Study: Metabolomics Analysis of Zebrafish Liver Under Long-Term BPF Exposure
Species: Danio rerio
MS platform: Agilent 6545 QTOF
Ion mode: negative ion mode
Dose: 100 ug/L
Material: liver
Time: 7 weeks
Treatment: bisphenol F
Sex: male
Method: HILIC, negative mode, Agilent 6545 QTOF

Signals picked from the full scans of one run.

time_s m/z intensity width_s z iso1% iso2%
289 132.9 6.7e2 8 - - -
289 330.9 5.8e2 7 - - -
289 92.9 5.3e2 8 - - -
289 312.9 5.1e2 6 - - -
289 115.1 4.6e2 22 - - -
289 206.0 4.5e2 28 - - -
289 248.1 4.3e2 8 - - -
289 197.8 4.0e2 4 - - -
290 97.0 1.6e4 8 - - -
290 227.0 7.1e3 12 1 9 -
290 99.0 4.7e3 8 - - -
290 229.0 2.4e3 12 - - -
290 246.1 1.2e3 9 - - -
290 134.9 8.7e2 8 - - -
290 131.0 7.5e2 8 - - -
290 256.1 6.3e2 11 - - -
290 236.1 4.6e2 5 - - -
290 195.8 4.1e2 4 - - -
291 173.0 1.2e4 26 1 7 -
291 136.9 3.9e2 7 - - -
292 149.0 1.1e3 8 - - -
292 133.0 1.1e3 13 - - -
292 145.0 5.0e2 6 - - -
292 292.1 4.7e2 13 - - -
292 212.0 4.6e2 11 - - -
293 232.9 3.9e2 13 - - -
295 116.1 2.4e3 9 - - -
296 163.0 4.8e2 11 - - -
297 135.0 3.1e3 10 - - -
299 114.1 3.5e3 8 - - -
300 282.1 1.9e3 10 - - -
301 220.1 1.3e3 8 - - -
301 339.9 6.3e2 102 - - -
302 138.0 1.5e3 9 - - -
303 310.1 6.0e2 8 - - -
304 194.9 1.3e3 45 - - -
304 157.1 4.1e2 28 - - -
306 174.0 6.6e2 15 - - -
306 71.0 5.1e2 16 - - -
306 101.0 4.4e2 95 - - -
307 179.1 2.3e3 10 - - -
307 215.0 4.9e2 31 - - -
308 184.1 4.6e2 76 - - -
308 173.1 3.9e2 6 - - -
308 167.0 3.9e2 12 - - -
310 232.9 3.9e2 22 - - -
311 173.0 3.4e3 25 - - -
311 337.9 1.7e3 102 - - -
311 154.9 7.0e2 23 - - -
311 115.1 3.9e2 10 - - -
312 165.0 2.3e3 9 - - -
313 95.0 1.0e4 109 - - -
313 77.0 7.0e2 45 - - -
314 280.1 3.9e3 8 1 15 -
317 135.0 3.0e4 9 1 4 -
317 327.1 1.5e3 9 - - -
317 309.0 1.4e3 9 - - -
317 145.0 9.8e2 12 - - -
317 335.0 4.4e2 7 - - -
318 239.0 6.1e2 9 - - -
318 252.1 4.4e2 5 - - -
320 180.1 2.0e3 8 - - -
321 190.0 4.4e2 19 - - -
322 167.0 1.5e3 8 - - -
322 143.0 7.1e2 10 - - -
323 174.0 2.4e3 12 - - -
323 101.0 1.5e3 8 - - -
323 222.1 1.4e3 7 - - -
326 171.0 1.2e3 5 - - -
326 168.1 7.7e2 10 - - -
328 414.1 6.4e2 5 - - -
328 274.1 6.0e2 7 - - -
328 127.1 5.5e2 9 - - -
329 203.1 1.6e5 11 1 5 1
329 395.1 3.2e3 12 1 17 -
329 415.1 2.5e3 7 1 19 -
329 99.0 2.0e3 15 - - -
329 403.0 1.2e3 11 - - -
329 407.1 1.0e3 7 - - -
329 307.1 4.7e2 11 - - -
330 171.0 1.2e3 8 - - -
330 185.0 4.7e2 9 - - -
330 377.0 4.6e2 9 - - -
330 115.1 4.3e2 18 - - -
330 385.0 4.0e2 9 - - -
331 102.1 8.7e2 9 - - -
332 121.0 4.3e2 49 - - -
335 383.1 1.2e3 7 - - -
336 391.1 7.5e2 7 - - -
336 87.0 4.4e2 55 - - -
337 201.0 4.7e2 19 - - -
338 245.0 8.5e3 8 1 6 -
338 104.0 2.4e3 39 - - -
338 143.0 1.4e3 6 - - -
338 206.0 5.4e2 15 - - -
338 283.3 4.7e2 287 - - -
339 89.0 1.2e4 21 1 3 -
339 367.1 4.6e3 8 1 17 -
339 215.0 4.1e3 14 - - -
339 113.0 2.8e3 22 - - -
